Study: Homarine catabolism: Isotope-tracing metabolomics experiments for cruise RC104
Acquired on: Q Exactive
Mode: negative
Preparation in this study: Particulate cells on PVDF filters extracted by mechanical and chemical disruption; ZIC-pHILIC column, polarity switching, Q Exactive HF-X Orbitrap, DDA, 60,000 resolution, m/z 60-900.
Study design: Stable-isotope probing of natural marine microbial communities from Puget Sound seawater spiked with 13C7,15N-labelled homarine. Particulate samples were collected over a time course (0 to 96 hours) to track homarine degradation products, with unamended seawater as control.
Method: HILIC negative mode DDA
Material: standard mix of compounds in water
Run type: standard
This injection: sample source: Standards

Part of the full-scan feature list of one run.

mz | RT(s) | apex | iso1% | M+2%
124.000 | 478 | 1.1e4 | - | -
105.045 | 479 | 6.9e4 | - | -
131.035 | 479 | 5.8e4 | - | -
157.051 | 479 | 3.7e4 | - | -
182.824 | 479 | 2.8e4 | - | -
220.766 | 479 | 2.7e4 | - | -
301.683 | 479 | 2.3e4 | - | -
146.071 | 479 | 1.9e4 | - | -
305.679 | 479 | 1.9e4 | - | -
171.847 | 479 | 1.7e4 | - | -
160.953 | 479 | 1.7e4 | - | -
144.056 | 479 | 1.6e4 | - | -
116.024 | 479 | 1.3e4 | - | -
123.019 | 479 | 1.2e4 | - | -
139.050 | 479 | 9.5e3 | - | -
264.109 | 480 | 5.4e4 | - | -
224.762 | 480 | 4.5e4 | - | -
163.896 | 480 | 4.2e4 | - | -
211.280 | 480 | 3.9e4 | - | -
165.894 | 480 | 3.1e4 | - | -
254.882 | 480 | 3.0e4 | - | -
303.681 | 480 | 2.5e4 | - | -
304.680 | 480 | 2.4e4 | - | -
121.003 | 480 | 1.7e4 | - | -
216.076 | 480 | 1.0e4 | - | -
97.065 | 481 | 5.1e4 | - | -
167.851 | 481 | 3.4e4 | - | -
180.826 | 481 | 1.8e4 | - | -
347.000 | 481 | 1.3e4 | - | -
184.822 | 481 | 1.3e4 | - | -
222.764 | 482 | 5.6e4 | - | -
307.053 | 482 | 3.3e4 | - | -
252.884 | 482 | 3.0e4 | - | -
281.248 | 482 | 1.1e4 | - | -
215.993 | 482 | 1.0e4 | - | -
211.912 | 483 | 6.0e4 | - | -
212.237 | 483 | 4.7e4 | - | -
185.045 | 483 | 3.9e4 | - | -
96.055 | 483 | 2.3e4 | - | -
351.056 | 483 | 1.7e4 | - | -
61.992 | 483 | 1.2e4 | - | -
104.927 | 483 | 1.1e4 | - | -
100.003 | 483 | 1.0e4 | - | -
145.051 | 484 | 7.0e4 | - | -
130.040 | 484 | 4.6e4 | - | -
136.051 | 484 | 4.2e4 | - | -
289.055 | 484 | 3.7e4 | - | -
93.008 | 484 | 1.5e4 | - | -
226.761 | 484 | 1.5e4 | - | -
169.849 | 486 | 4.2e4 | - | -
159.067 | 486 | 2.2e4 | - | -
269.078 | 486 | 1.4e4 | - | -
105.045 | 487 | 6.0e4 | - | -
120.056 | 487 | 5.2e4 | - | -
99.019 | 487 | 3.9e4 | - | -
134.035 | 487 | 3.8e4 | - | -
163.062 | 487 | 3.4e4 | - | -
212.133 | 487 | 2.8e4 | - | -
96.008 | 487 | 2.1e4 | - | -
82.048 | 487 | 1.8e4 | - | -
212.124 | 487 | 1.6e4 | - | -
329.048 | 487 | 1.3e4 | - | -
145.051 | 488 | 6.5e4 | - | -
148.051 | 488 | 4.5e4 | - | -
212.017 | 488 | 3.4e4 | - | -
268.071 | 488 | 3.0e4 | - | -
149.046 | 488 | 1.8e4 | - | -
238.128 | 488 | 1.4e4 | - | -
91.039 | 488 | 1.0e4 | - | -
147.019 | 488 | 9.9e3 | - | -
212.362 | 490 | 1.0e4 | - | -
159.017 | 491 | 2.4e4 | - | -
117.091 | 491 | 1.1e4 | - | -
115.006 | 491 | 9.7e3 | - | -
100.003 | 491 | 9.6e3 | - | -
138.032 | 492 | 3.2e4 | - | -
105.988 | 492 | 2.4e4 | - | -
108.055 | 492 | 1.2e4 | - | -
145.051 | 494 | 6.0e4 | - | -
134.035 | 494 | 3.7e4 | - | -
211.280 | 494 | 3.2e4 | - | -
100.945 | 494 | 2.1e4 | - | -
177.015 | 494 | 1.5e4 | - | -
178.815 | 494 | 1.4e4 | - | -
222.914 | 495 | 1.5e4 | - | -
211.787 | 495 | 1.1e4 | - | -
101.042 | 496 | 1.1e4 | - | -
162.959 | 497 | 2.8e4 | - | -
200.031 | 497 | 1.6e4 | - | -
117.928 | 497 | 1.4e4 | - | -
95.984 | 497 | 1.2e4 | - | -
98.948 | 498 | 5.5e4 | - | -
222.911 | 498 | 1.1e4 | - | -
61.016 | 500 | 8.0e4 | - | -
82.048 | 500 | 1.6e4 | - | -
212.123 | 500 | 1.6e4 | - | -
212.019 | 500 | 1.5e4 | - | -
136.039 | 501 | 7.5e4 | - | -
238.948 | 501 | 2.6e4 | - | -
246.930 | 502 | 2.6e4 | - | -
146.965 | 504 | 8.4e4 | - | -
180.957 | 504 | 7.2e4 | - | -
194.905 | 504 | 1.5e4 | - | -
211.067 | 504 | 1.3e4 | - | -
136.039 | 505 | 8.0e4 | 12 | -
145.051 | 505 | 5.8e4 | - | -
105.045 | 505 | 4.9e4 | - | -
131.035 | 505 | 3.3e4 | - | -
146.071 | 505 | 2.1e4 | - | -
61.026 | 505 | 2.0e4 | - | -
154.050 | 505 | 1.6e4 | - | -
214.933 | 505 | 1.5e4 | - | -
134.981 | 506 | 4.0e4 | - | -
215.082 | 506 | 1.7e4 | - | -
192.972 | 506 | 1.6e4 | - | -
107.049 | 506 | 1.6e4 | - | -
161.045 | 506 | 1.5e4 | - | -
194.030 | 506 | 1.1e4 | - | -
281.249 | 506 | 9.6e3 | - | -
172.957 | 507 | 6.7e4 | - | -
273.098 | 507 | 2.4e4 | - | -
104.927 | 507 | 1.1e4 | - | -
95.984 | 507 | 1.1e4 | - | -
165.018 | 509 | 4.7e4 | - | -
101.034 | 509 | 1.2e4 | - | -
121.028 | 510 | 4.8e4 | - | -
256.947 | 510 | 1.8e4 | - | -
311.169 | 510 | 1.5e4 | - | -
93.000 | 510 | 1.1e4 | - | -
61.017 | 511 | 7.1e4 | - | -
148.051 | 511 | 4.3e4 | - | -
122.035 | 511 | 3.7e4 | - | -
157.051 | 511 | 3.0e4 | - | -
162.066 | 511 | 2.7e4 | - | -
131.035 | 511 | 2.6e4 | - | -
133.051 | 511 | 2.5e4 | - | -
93.008 | 511 | 2.4e4 | - | -
108.056 | 511 | 2.3e4 | - | -
65.997 | 511 | 2.1e4 | - | -
94.029 | 511 | 1.2e4 | - | -
156.942 | 513 | 3.8e4 | - | -
115.006 | 513 | 1.6e4 | - | -
215.993 | 513 | 1.2e4 | - | -
184.007 | 513 | 1.1e4 | - | -
188.954 | 513 | 1.1e4 | - | -
134.865 | 513 | 1.0e4 | - | -
171.102 | 513 | 9.9e3 | - | -
105.935 | 514 | 3.7e4 | - | -
154.946 | 514 | 2.6e4 | - | -
107.933 | 514 | 1.5e4 | - | -
76.987 | 515 | 2.3e4 | - | -
100.003 | 515 | 1.2e4 | - | -
143.070 | 515 | 1.1e4 | - | -
325.184 | 517 | 1.5e4 | - | -
177.077 | 517 | 1.3e4 | - | -
160.953 | 517 | 1.3e4 | - | -
105.045 | 518 | 3.3e4 | - | -
116.548 | 518 | 2.4e4 | - | -
248.973 | 519 | 1.8e4 | - | -
110.024 | 519 | 1.0e4 | - | -
61.014 | 520 | 1.7e4 | - | -
99.044 | 520 | 1.3e4 | - | -
222.911 | 520 | 1.2e4 | - | -
78.966 | 520 | 1.2e4 | - | -
132.019 | 520 | 9.7e3 | - | -
65.013 | 523 | 4.8e4 | - | -
131.035 | 523 | 2.9e4 | - | -
108.019 | 523 | 2.3e4 | - | -
61.003 | 523 | 1.8e4 | - | -
121.040 | 523 | 1.2e4 | - | -
105.045 | 524 | 4.2e4 | - | -
157.010 | 524 | 1.5e4 | - | -
127.050 | 524 | 1.5e4 | - | -
61.027 | 524 | 1.0e4 | - | -
103.027 | 525 | 2.4e4 | - | -
114.901 | 525 | 1.9e4 | - | -
174.061 | 525 | 1.2e4 | - | -
212.236 | 527 | 4.6e4 | - | -
145.051 | 527 | 4.0e4 | - | -
175.062 | 527 | 1.7e4 | - | -
136.862 | 527 | 1.6e4 | - | -
110.043 | 527 | 1.3e4 | - | -
206.046 | 527 | 1.1e4 | - | -
136.957 | 527 | 9.8e3 | - | -
211.912 | 528 | 6.0e4 | - | -
212.019 | 528 | 2.2e4 | - | -
206.952 | 528 | 1.2e4 | - | -
127.896 | 528 | 1.0e4 | - | -
170.996 | 528 | 1.0e4 | - | -
215.993 | 529 | 1.3e4 | - | -
188.953 | 529 | 1.1e4 | - | -
123.901 | 531 | 8.0e4 | - | -
105.045 | 531 | 2.3e4 | - | -
152.970 | 531 | 1.2e4 | - | -
292.192 | 531 | 1.1e4 | - | -
125.899 | 532 | 2.7e4 | - | -
61.998 | 532 | 2.4e4 | - | -
116.958 | 532 | 2.3e4 | - | -
101.060 | 533 | 9.0e4 | - | -
136.862 | 533 | 2.6e4 | - | -
